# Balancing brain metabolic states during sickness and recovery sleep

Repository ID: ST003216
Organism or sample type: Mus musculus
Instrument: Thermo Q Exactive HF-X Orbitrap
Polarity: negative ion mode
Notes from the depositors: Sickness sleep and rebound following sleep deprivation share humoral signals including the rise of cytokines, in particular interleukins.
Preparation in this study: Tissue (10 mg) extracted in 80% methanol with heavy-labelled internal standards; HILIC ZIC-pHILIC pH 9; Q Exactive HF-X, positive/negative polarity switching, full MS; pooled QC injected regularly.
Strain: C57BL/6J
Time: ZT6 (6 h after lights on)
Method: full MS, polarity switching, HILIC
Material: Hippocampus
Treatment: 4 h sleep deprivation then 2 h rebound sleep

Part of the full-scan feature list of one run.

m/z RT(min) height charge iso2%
94.9900 4.54 3.1e5 - -
112.0513 4.56 1.5e6 - -
69.0344 4.56 1.2e6 - -
135.0786 4.56 8.8e5 - -
177.0220 4.56 4.0e5 - -
107.0360 4.57 3.3e6 - -
129.0919 4.57 2.2e6 - -
109.0404 4.57 2.2e6 - -
145.0516 4.57 1.3e6 - -
148.0513 4.57 1.2e6 - -
163.0619 4.57 1.1e6 - -
82.0409 4.57 1.1e6 - -
166.9932 4.57 1.0e6 - -
131.0359 4.57 9.0e5 - -
136.0512 4.57 8.9e5 - -
134.0358 4.57 8.3e5 - -
122.0357 4.57 7.6e5 - -
124.0513 4.57 6.9e5 - -
157.0510 4.57 6.6e5 - -
120.0564 4.57 6.0e5 - -
150.0669 4.57 5.9e5 - -
133.0515 4.57 5.7e5 - -
147.0672 4.57 4.9e5 - -
108.0200 4.57 4.9e5 - -
161.0622 4.57 4.6e5 - -
171.0664 4.57 4.5e5 - -
325.1834 4.57 4.3e5 - -
118.0407 4.57 4.3e5 - -
161.0458 4.57 4.1e5 - -
95.0248 4.57 3.9e5 - -
159.0664 4.57 3.7e5 - -
189.0775 4.57 3.6e5 - -
173.0822 4.57 3.5e5 - -
101.0605 4.59 4.4e6 - -
121.0291 4.59 4.2e6 - -
151.0396 4.59 3.3e6 - -
85.0293 4.59 2.9e6 1 3
174.0403 4.59 2.4e6 - -
96.9693 4.59 1.8e6 - -
111.0197 4.59 1.6e6 - -
278.1286 4.59 1.2e6 1 35
71.0136 4.59 8.8e5 - -
423.1841 4.59 4.1e5 1 -
354.1391 4.59 3.4e5 - -
383.0985 4.59 3.1e5 - -
179.0556 4.61 8.9e5 1 -
134.0477 4.63 2.1e6 - -
181.0713 4.63 3.3e5 - -
103.0398 4.65 9.0e5 - -
135.0690 4.65 8.7e5 1 17
253.1286 4.65 6.3e5 - -
79.9572 4.65 4.3e5 - -
123.0212 4.65 4.3e5 - -
132.0563 4.67 1.3e6 1 -
148.0512 4.67 8.1e5 - -
134.0357 4.67 6.9e5 - -
120.0563 4.67 6.0e5 - -
116.9282 4.67 4.0e5 - -
159.0673 4.67 3.7e5 - -
134.0486 4.69 1.1e6 - -
91.0299 4.69 6.3e5 - -
125.0023 4.69 3.9e5 - -
143.1073 4.71 3.5e6 - -
157.0517 4.71 3.7e5 - -
138.0192 4.72 3.6e6 - -
151.0396 4.72 3.3e6 - -
283.2635 4.72 2.7e6 - -
336.0784 4.72 8.5e5 1 -
79.9571 4.72 6.0e5 - -
125.9904 4.74 3.7e5 - -
102.0557 4.76 6.7e5 - -
106.9805 4.76 4.2e5 - -
124.9794 4.76 3.9e5 - -
101.0605 4.78 4.7e6 - -
123.0213 4.78 4.6e5 - -
317.0174 4.78 4.0e5 - -
369.0599 4.80 4.3e6 - -
89.0242 4.80 3.7e6 - -
109.0404 4.80 1.2e6 1 -
91.0299 4.80 8.6e5 - -
387.1208 4.80 6.8e5 1 -
372.1039 4.80 5.4e5 1 -
144.0298 4.80 4.1e5 - -
130.0406 4.80 3.9e5 - -
105.0455 4.80 3.5e5 - -
487.1308 4.84 6.1e5 1 -
200.0559 4.84 4.7e5 - -
82.0408 4.86 1.1e6 - -
145.0516 4.86 9.3e5 - -
163.0621 4.86 8.1e5 - -
136.0512 4.86 6.5e5 - -
122.0356 4.86 5.4e5 - -
150.0668 4.86 4.6e5 - -
110.0356 4.86 4.4e5 - -
107.0441 4.86 4.4e5 - -
82.0296 4.86 4.2e5 - -
177.0777 4.86 3.8e5 - -
81.0456 4.86 3.7e5 - -
171.0674 4.86 3.3e5 - -
140.0349 4.86 3.0e5 - -
110.0244 4.87 1.2e6 - -
454.1492 4.87 9.1e5 - -
138.0192 4.89 3.7e6 - -
219.1749 4.89 3.5e6 - -
129.0917 4.89 2.7e6 - -
96.9693 4.89 2.0e6 - -
115.0397 4.89 9.2e5 - -
152.0349 4.89 7.7e5 - -
495.1166 4.89 5.8e5 1 -
370.0634 4.89 5.1e5 1 -
245.0772 4.89 5.1e5 1 -
435.0882 4.89 3.1e5 - -
119.0346 4.91 6.4e5 - -
154.0869 4.91 5.5e5 - -
143.1073 4.93 3.6e6 - -
134.0487 4.97 6.3e5 - -
111.0560 4.97 3.9e5 - -
86.0245 4.97 3.9e5 - -
107.0360 4.99 8.4e5 - -
151.0397 5.01 3.2e6 - -
112.9857 5.01 7.7e5 - -
87.0449 5.04 4.1e6 - -
255.2323 5.04 3.2e6 - -
93.0011 5.04 7.4e5 - -
315.0020 5.04 3.6e5 - -
135.9446 5.06 9.8e5 - -
96.9771 5.06 3.4e5 - -
322.1135 5.08 5.4e5 - -
166.9932 5.10 1.1e6 - -
76.9698 5.10 6.7e5 - -
346.1181 5.10 4.1e5 1 -
112.0513 5.14 1.0e6 1 -
92.0252 5.14 6.4e5 - -
91.0298 5.14 6.1e5 - -
83.0248 5.16 1.1e6 - -
75.0085 5.18 1.3e6 - -
166.9931 5.18 1.0e6 - -
135.0447 5.18 3.0e5 - -
138.0192 5.19 3.6e6 - -
151.0396 5.19 3.2e6 - -
217.0824 5.19 2.5e6 - -
146.0454 5.19 2.4e6 1 -
193.0712 5.19 1.5e6 1 -
115.0397 5.19 9.0e5 - -
157.1229 5.21 4.6e6 - -
93.0343 5.21 4.4e6 - -
121.0291 5.21 4.4e6 - -
156.0748 5.21 3.5e5 - -
93.0010 5.23 7.4e5 - -
173.0950 5.25 1.2e6 - -
111.0084 5.25 7.4e5 - -
143.1073 5.27 3.8e6 - -
189.0399 5.27 1.0e6 - -
89.0242 5.29 3.1e6 - -
107.0360 5.29 1.7e6 - -
112.0513 5.29 1.0e6 - -
163.0621 5.29 7.2e5 - -
145.0515 5.29 4.3e5 - -
133.0515 5.29 3.6e5 - -
175.0620 5.29 3.0e5 - -
96.9693 5.31 1.9e6 - -
132.0563 5.31 9.8e5 - -
121.0516 5.31 6.4e5 - -
148.0512 5.31 4.5e5 - -
134.0356 5.31 4.4e5 - -
73.0293 5.33 2.9e6 - -
135.0448 5.35 3.0e5 - -
219.1748 5.36 3.6e6 - -
151.0396 5.36 3.3e6 - -
174.0403 5.36 2.3e6 - -
85.0293 5.36 1.6e6 - -
235.0817 5.36 9.0e5 1 -
129.0917 5.38 2.7e6 - -
112.0513 5.40 1.0e6 - -
93.0343 5.44 4.2e6 - -
187.0719 5.44 2.6e6 - -
106.0407 5.46 3.4e6 - -
128.0350 5.48 4.3e6 - -
111.0084 5.48 8.1e5 - -
135.0664 5.52 7.1e5 - -
107.0360 5.53 2.6e6 - -
132.0563 5.53 1.9e6 - -
134.0468 5.53 1.4e6 - -
121.0516 5.53 1.1e6 - -
148.0512 5.53 8.3e5 - -
134.0356 5.53 6.8e5 - -
133.0516 5.53 6.4e5 - -
159.0673 5.53 6.3e5 - -
171.0673 5.53 6.3e5 - -
120.0563 5.53 6.1e5 - -
157.0516 5.53 5.5e5 - -
173.0829 5.53 5.4e5 - -
147.0672 5.53 5.0e5 - -
175.0621 5.53 4.7e5 - -
118.0407 5.53 4.7e5 - -
122.0356 5.53 4.6e5 - -
131.0359 5.53 4.1e5 - -
162.0669 5.53 3.7e5 - -
105.0455 5.53 3.6e5 - -
177.0777 5.53 3.5e5 - -
189.0778 5.53 3.0e5 - -
109.0404 5.55 1.5e6 - -
112.0513 5.55 9.3e5 1 -
163.0622 5.55 7.6e5 - -
145.0516 5.55 7.6e5 - -
136.0512 5.55 6.1e5 - -
82.0408 5.55 4.6e5 - -
150.0668 5.55 4.1e5 - -
130.0406 5.55 3.2e5 - -
106.0407 5.57 3.3e6 - -
89.0242 5.59 3.1e6 - -
93.0011 5.63 7.6e5 - -
99.0085 5.67 4.5e5 - -
166.9932 5.69 1.0e6 - -
80.9166 5.69 6.6e5 - -
123.0213 5.70 3.6e5 - -
151.0396 5.72 3.1e6 - -
187.0719 5.72 3.0e6 1 -
73.0293 5.72 2.8e6 - -
147.0294 5.72 4.3e5 - -
174.9561 5.72 3.5e5 - -
115.0397 5.74 9.1e5 - -
76.9698 5.74 6.4e5 - -
96.9771 5.74 4.9e5 - -
143.1073 5.76 3.6e6 - -
130.0869 5.76 1.5e6 - -
93.0011 5.76 8.2e5 - -
157.1229 5.78 4.6e6 - -
128.0349 5.80 4.6e6 - -
121.0291 5.80 4.3e6 - -
151.0396 5.80 2.9e6 - -
129.0917 5.80 2.7e6 - -
73.0293 5.80 2.7e6 - -
166.9932 5.80 1.2e6 - -
112.0513 5.80 9.4e5 - -
137.1041 5.82 2.3e6 - -
78.9186 5.82 1.4e6 - -
107.0360 5.82 6.9e5 - -
132.0563 5.82 4.6e5 - -
163.0621 5.82 3.4e5 - -
148.0512 5.82 3.0e5 - -
147.0294 5.84 4.9e5 - -
111.0084 5.86 8.0e5 1 -
252.9347 5.86 3.5e5 - -
80.9166 5.87 2.0e6 - -
94.9898 5.87 3.5e5 - -
128.0350 5.89 4.8e6 - -
112.0513 5.89 9.8e5 - -
199.0371 5.89 9.6e5 - -
76.9698 5.89 7.2e5 - -
254.9327 5.89 3.5e5 - -
73.0293 5.91 2.7e6 - -
78.9187 5.91 1.9e6 - -
320.0914 5.91 9.6e5 1 -
142.9168 5.91 6.1e5 - -
140.9189 5.91 5.6e5 - -
174.9561 5.91 4.2e5 - -
89.0242 5.99 2.3e6 - -
107.0360 5.99 7.1e5 - -
174.9562 5.99 5.1e5 - -
116.0714 5.99 4.6e5 - -
132.0563 5.99 4.5e5 - -
136.1008 5.99 4.5e5 - -
132.0298 5.99 4.3e5 - -
121.0516 5.99 3.2e5 - -
270.9453 6.01 1.4e6 1 103
76.9699 6.01 7.2e5 - -
264.1082 6.01 5.1e5 1 -
219.1749 6.02 3.9e6 - -
123.0213 6.02 6.8e5 - -
178.0716 6.02 5.9e5 - -
202.1080 6.02 3.8e5 - -
93.0343 6.04 4.6e6 - -
169.0978 6.04 1.0e6 1 -
111.0085 6.04 9.8e5 - -
270.1011 6.04 3.4e5 - -
173.0087 6.06 7.8e5 - -
107.0360 6.08 2.9e6 - -
106.0407 6.08 1.7e6 - -
109.0404 6.08 1.7e6 - -
121.0516 6.08 1.5e6 - -
166.9932 6.08 1.2e6 1 -
82.0408 6.08 9.9e5 - -
132.0563 6.08 9.1e5 - -
147.0295 6.08 8.7e5 - -
136.0512 6.08 7.5e5 - -
148.0512 6.08 6.2e5 - -
134.0356 6.08 6.2e5 - -
163.0619 6.08 5.7e5 - -
122.0356 6.08 5.4e5 - -
108.0200 6.08 4.5e5 - -
133.0516 6.08 4.2e5 - -
120.0564 6.08 3.9e5 - -
150.0669 6.08 3.9e5 - -
101.0605 6.10 4.6e6 - -
87.0449 6.10 3.9e6 - -
155.0458 6.10 4.6e5 - -
102.0557 6.12 8.1e5 - -
123.0213 6.12 6.8e5 - -
121.0503 6.12 3.3e5 - -
151.0396 6.14 3.2e6 - -
112.0513 6.14 1.1e6 - -
147.0295 6.14 9.1e5 - -
166.9932 6.19 1.3e6 - -
121.0291 6.21 4.4e6 - -
143.1073 6.21 3.8e6 - -
129.0917 6.21 2.7e6 - -
174.9562 6.21 7.0e5 - -
76.9698 6.23 8.6e5 - -
89.0242 6.27 1.9e6 - -
268.0702 6.27 5.7e5 - -
93.0343 6.29 4.4e6 - -
135.0309 6.29 4.2e6 1 -
151.0396 6.29 3.1e6 - -
478.1603 6.29 1.0e6 1 5
112.0513 6.29 1.0e6 - -
535.1532 6.29 7.7e5 1 -
66.7690 6.29 4.1e5 - -
543.1389 6.29 3.4e5 - -
94.9890 6.29 3.3e5 - -
66.7696 6.29 3.2e5 - -
121.0291 6.31 4.2e6 - -
84.0089 6.31 1.4e6 - -
147.0295 6.33 1.3e6 - -
449.0236 6.33 5.5e5 1 -
289.0548 6.33 3.1e5 - -
138.0193 6.34 3.7e6 - -
166.9932 6.34 1.2e6 - -
254.0148 6.34 4.9e5 - -
87.0449 6.36 3.7e6 - -
111.0084 6.36 1.1e6 - -
93.0011 6.36 8.8e5 - -
174.9562 6.36 8.7e5 - -
383.0459 6.36 3.0e5 - -
143.1073 6.38 3.9e6 - -
95.9799 6.38 1.0e6 - -
121.0291 6.40 4.4e6 - -
87.0085 6.42 9.9e5 - -
200.0405 6.42 3.9e5 1 -
391.0638 6.42 3.6e5 - -
152.0291 6.42 3.3e5 - -
151.0396 6.44 3.1e6 - -
85.0293 6.46 1.3e6 - -
76.9699 6.46 9.3e5 - -
96.9693 6.48 3.1e6 - -
73.0293 6.48 2.7e6 - -
163.0608 6.49 1.9e6 1 3
173.0087 6.49 1.8e6 - -
174.9562 6.49 9.8e5 - -
199.1698 6.49 9.7e5 - -
172.9574 6.49 6.2e5 - -
350.1084 6.49 4.1e5 - -
148.0434 6.51 2.8e6 1 5
147.0295 6.51 1.6e6 - -
390.1333 6.51 3.9e5 - -
96.9771 6.53 7.0e5 - -
154.0572 6.55 4.7e6 - -
121.0292 6.55 4.4e6 - -
151.0396 6.55 3.0e6 - -
208.9853 6.55 1.5e6 - -
95.9799 6.55 1.0e6 - -
170.9965 6.55 8.6e5 - -
99.0085 6.55 4.6e5 - -
135.0448 6.55 3.2e5 - -
143.1073 6.57 3.7e6 - -
112.0513 6.57 1.1e6 - -
94.9898 6.57 3.5e5 - -
208.9341 6.59 1.1e6 - -
147.0295 6.63 1.5e6 - -
152.9954 6.64 9.6e5 - -
222.0978 6.64 5.2e5 - -
93.0343 6.66 4.6e6 - -
135.0296 6.66 3.3e6 - -
196.0644 6.66 1.4e6 - -
372.9699 6.66 1.1e6 1 -
258.0743 6.66 5.5e5 1 40
105.0190 6.66 4.1e5 - -
73.0293 6.68 2.9e6 - -
78.9588 6.68 5.6e5 - -
173.0563 6.70 6.3e5 - -
121.0292 6.72 4.5e6 - -
143.1074 6.72 3.7e6 - -
171.1386 6.72 1.8e6 - -
210.9312 6.72 9.8e5 - -
147.0295 6.78 2.1e6 - -
78.9589 6.78 5.9e5 - -
196.0645 6.80 2.4e6 - -
117.0190 6.83 9.1e5 - -
134.8943 6.83 8.3e5 - -
187.0971 6.85 1.5e6 1 -
93.0449 6.85 3.6e5 - -
121.0292 6.87 4.1e6 - -
242.0778 6.87 2.9e6 1 -
203.0822 6.87 2.5e6 1 8
278.0543 6.87 2.3e6 1 34
94.9249 6.87 7.0e5 - -
111.0085 6.89 1.2e6 - -
189.0037 6.89 8.4e5 - -
123.0213 6.89 5.6e5 - -
210.9311 6.91 1.7e6 - -
